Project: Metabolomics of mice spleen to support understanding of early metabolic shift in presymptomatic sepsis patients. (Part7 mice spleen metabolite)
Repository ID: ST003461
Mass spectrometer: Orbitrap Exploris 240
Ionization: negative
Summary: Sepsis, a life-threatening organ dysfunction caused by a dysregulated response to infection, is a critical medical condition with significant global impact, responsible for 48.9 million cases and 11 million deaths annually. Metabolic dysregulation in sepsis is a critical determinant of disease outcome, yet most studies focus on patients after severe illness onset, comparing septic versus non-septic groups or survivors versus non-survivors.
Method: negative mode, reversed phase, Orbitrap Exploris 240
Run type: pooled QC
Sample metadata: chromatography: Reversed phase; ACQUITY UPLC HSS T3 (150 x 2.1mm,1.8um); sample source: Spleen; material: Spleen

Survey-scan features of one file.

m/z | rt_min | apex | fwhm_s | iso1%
675.078 | 9.45 | 6.6e4 | 7 | -
471.115 | 9.46 | 1.1e5 | 7 | -
539.102 | 9.46 | 8.3e4 | 7 | -
607.090 | 9.46 | 6.8e4 | 5 | -
573.332 | 9.49 | 1.8e5 | 4 | 26
219.951 | 9.49 | 1.2e5 | 16 | -
175.962 | 9.52 | 6.0e4 | 54 | -
617.358 | 9.53 | 1.2e5 | 3 | 48
661.384 | 9.58 | 8.3e4 | 5 | -
666.060 | 9.58 | 6.7e4 | 13 | 52
223.901 | 9.60 | 1.2e5 | 13 | -
241.914 | 9.61 | 8.3e4 | 9 | -
223.901 | 9.64 | 1.2e5 | 5 | -
219.951 | 9.65 | 1.1e5 | 11 | -
223.901 | 9.71 | 1.1e5 | 7 | -
327.831 | 9.77 | 5.9e4 | 49 | -
102.934 | 9.79 | 7.8e4 | 40 | -
223.901 | 9.81 | 1.1e5 | 5 | -
219.951 | 9.82 | 1.1e5 | 13 | -
223.901 | 9.85 | 1.3e5 | 5 | -
219.951 | 9.91 | 9.3e4 | 3 | -
622.707 | 9.91 | 6.1e4 | 57 | -
83.931 | 9.94 | 6.8e4 | 26 | -
219.951 | 9.95 | 1.1e5 | 5 | -
606.039 | 9.98 | 3.7e5 | 4 | 47
596.010 | 9.98 | 1.8e5 | 4 | 49
223.901 | 9.98 | 1.3e5 | 15 | -
588.331 | 10.02 | 2.3e5 | 5 | 37
201.867 | 10.02 | 6.0e4 | 12 | -
564.331 | 10.03 | 1.1e5 | 5 | 36
407.187 | 10.04 | 1.3e5 | 6 | 21
219.951 | 10.04 | 1.2e5 | 5 | -
462.878 | 10.04 | 8.2e4 | 54 | -
485.131 | 10.04 | 6.1e4 | 3 | -
328.099 | 10.05 | 3.7e5 | 4 | 20
341.076 | 10.05 | 9.6e4 | 3 | -
318.070 | 10.05 | 6.9e4 | 3 | -
475.175 | 10.05 | 6.1e4 | 6 | -
219.951 | 10.14 | 1.1e5 | 9 | -
102.934 | 10.14 | 7.9e4 | 63 | -
223.901 | 10.18 | 1.4e5 | 15 | -
123.902 | 10.22 | 2.5e5 | 94 | -
381.232 | 10.26 | 4.5e5 | 4 | 17
212.921 | 10.39 | 5.8e4 | 7 | -
223.902 | 10.41 | 1.3e5 | 19 | -
219.951 | 10.41 | 1.3e5 | 20 | -
312.837 | 10.44 | 6.9e4 | 7 | -
425.258 | 10.46 | 2.8e5 | 5 | 22
212.921 | 10.49 | 5.6e4 | 5 | -
469.284 | 10.60 | 1.5e5 | 5 | 32
219.951 | 10.60 | 9.3e4 | 5 | -
223.901 | 10.61 | 9.5e4 | 5 | -
223.901 | 10.69 | 1.1e5 | 4 | -
513.311 | 10.71 | 1.1e5 | 5 | -
349.867 | 10.74 | 6.0e4 | 36 | -
321.211 | 10.81 | 8.4e4 | 5 | -
223.901 | 10.85 | 1.3e5 | 12 | -
557.337 | 10.85 | 6.8e4 | 5 | -
219.951 | 10.86 | 1.2e5 | 21 | -
201.867 | 10.93 | 6.5e4 | 19 | -
312.837 | 10.94 | 5.7e4 | 4 | -
223.901 | 10.96 | 1.4e5 | 11 | -
219.951 | 11.00 | 1.1e5 | 9 | -
175.962 | 11.02 | 5.9e4 | 22 | -
462.878 | 11.07 | 9.2e4 | 37 | -
223.901 | 11.14 | 1.3e5 | 6 | -
219.951 | 11.14 | 1.0e5 | 5 | -
219.950 | 11.18 | 1.1e5 | 7 | -
102.934 | 11.19 | 8.8e4 | 43 | -
175.962 | 11.31 | 6.3e4 | 17 | -
219.951 | 11.32 | 1.2e5 | 22 | -
223.902 | 11.44 | 1.4e5 | 38 | -
212.921 | 11.55 | 5.7e4 | 32 | -
624.754 | 11.59 | 5.6e4 | 12 | -
101.941 | 11.62 | 4.0e5 | 290 | -
219.951 | 11.65 | 1.1e5 | 6 | -
219.951 | 11.70 | 1.2e5 | 3 | -
680.058 | 11.75 | 9.0e4 | 6 | 66
175.961 | 11.75 | 6.6e4 | 41 | -
670.029 | 11.76 | 6.0e4 | 5 | -
312.837 | 11.77 | 8.0e4 | 5 | -
201.867 | 11.77 | 6.8e4 | 5 | -
235.827 | 11.77 | 6.6e4 | 3 | -
199.851 | 11.77 | 6.3e4 | 5 | -
223.902 | 11.85 | 1.2e5 | 5 | -
219.951 | 11.88 | 1.2e5 | 14 | -
358.841 | 11.91 | 5.9e4 | 35 | -
223.901 | 11.96 | 1.2e5 | 5 | -
132.868 | 11.98 | 2.6e5 | 125 | -
219.951 | 12.01 | 1.2e5 | 18 | -
223.901 | 12.02 | 1.1e5 | 3 | -
356.130 | 12.05 | 5.9e4 | 4 | -
126.874 | 12.10 | 5.7e4 | 238 | -
223.901 | 12.30 | 1.3e5 | 18 | -
219.951 | 12.30 | 1.1e5 | 5 | -
102.934 | 12.36 | 8.6e4 | 65 | -
175.962 | 12.36 | 5.8e4 | 7 | -
263.866 | 12.37 | 5.7e4 | 79 | -
219.951 | 12.41 | 9.9e4 | 7 | -
223.902 | 12.43 | 1.4e5 | 7 | -
223.901 | 12.48 | 1.2e5 | 12 | -
219.951 | 12.48 | 1.2e5 | 5 | -
219.951 | 12.57 | 1.0e5 | 4 | -
175.961 | 12.58 | 6.2e4 | 13 | -
200.859 | 12.59 | 1.7e5 | 3 | -
219.951 | 12.69 | 1.4e5 | 7 | -
486.786 | 12.69 | 5.5e4 | 60 | -
223.901 | 12.72 | 1.2e5 | 9 | -
462.878 | 12.74 | 7.8e4 | 88 | -
259.872 | 12.76 | 5.5e4 | 15 | -
219.951 | 12.77 | 1.4e5 | 6 | -
201.867 | 12.77 | 7.2e4 | 7 | -
219.950 | 12.84 | 1.0e5 | 7 | -
219.951 | 12.98 | 1.2e5 | 18 | -
464.164 | 13.00 | 1.1e5 | 9 | -
456.132 | 13.00 | 7.9e4 | 7 | -
454.135 | 13.02 | 1.2e5 | 7 | -
115.921 | 13.28 | 2.2e5 | 37 | -
223.902 | 13.28 | 1.4e5 | 32 | -
225.798 | 13.28 | 6.5e4 | 5 | -
219.951 | 13.30 | 1.1e5 | 16 | -
511.829 | 13.33 | 7.6e4 | 69 | -
223.901 | 13.35 | 1.1e5 | 5 | -
223.902 | 13.42 | 1.4e5 | 9 | -
219.951 | 13.44 | 1.3e5 | 5 | -
349.867 | 13.48 | 5.9e4 | 18 | -
219.951 | 13.52 | 1.4e5 | 15 | -
102.934 | 13.54 | 9.7e4 | 76 | -
304.915 | 13.54 | 6.4e4 | 19 | -
123.902 | 13.59 | 2.6e5 | 226 | -
312.837 | 13.78 | 1.1e5 | 3 | -
199.851 | 13.78 | 6.2e4 | 17 | -
223.901 | 13.80 | 1.4e5 | 24 | -
219.951 | 13.90 | 1.4e5 | 12 | -
223.902 | 13.94 | 1.2e5 | 5 | -
223.901 | 14.02 | 1.3e5 | 5 | -
219.951 | 14.04 | 1.3e5 | 18 | -
462.878 | 14.10 | 7.7e4 | 5 | -
223.902 | 14.12 | 1.3e5 | 16 | -
219.951 | 14.26 | 1.3e5 | 7 | -
487.170 | 14.36 | 6.6e4 | 14 | -
462.878 | 14.38 | 6.7e4 | 11 | -
475.196 | 14.40 | 1.0e5 | 11 | -
450.184 | 14.41 | 1.3e5 | 13 | -
444.106 | 14.41 | 6.8e4 | 16 | -
440.156 | 14.41 | 6.7e4 | 14 | -
304.915 | 14.41 | 5.7e4 | 36 | -
402.164 | 14.43 | 1.7e5 | 7 | 25
454.135 | 14.43 | 1.7e5 | 13 | -
470.198 | 14.43 | 8.4e4 | 11 | -
446.103 | 14.43 | 6.5e4 | 11 | -
633.166 | 14.43 | 5.8e4 | 13 | -
474.193 | 14.44 | 3.7e5 | 13 | -
425.170 | 14.44 | 2.3e5 | 12 | 36
464.164 | 14.44 | 2.2e5 | 13 | 24
383.190 | 14.44 | 2.1e5 | 8 | 24
460.213 | 14.44 | 1.9e5 | 13 | 27
223.901 | 14.44 | 1.3e5 | 18 | -
456.132 | 14.44 | 1.1e5 | 14 | -
712.459 | 14.44 | 7.2e4 | 7 | -
219.951 | 14.46 | 1.3e5 | 19 | -
473.191 | 14.46 | 7.1e4 | 14 | -
445.239 | 14.50 | 5.9e4 | 15 | -
219.951 | 14.57 | 1.3e5 | 19 | -
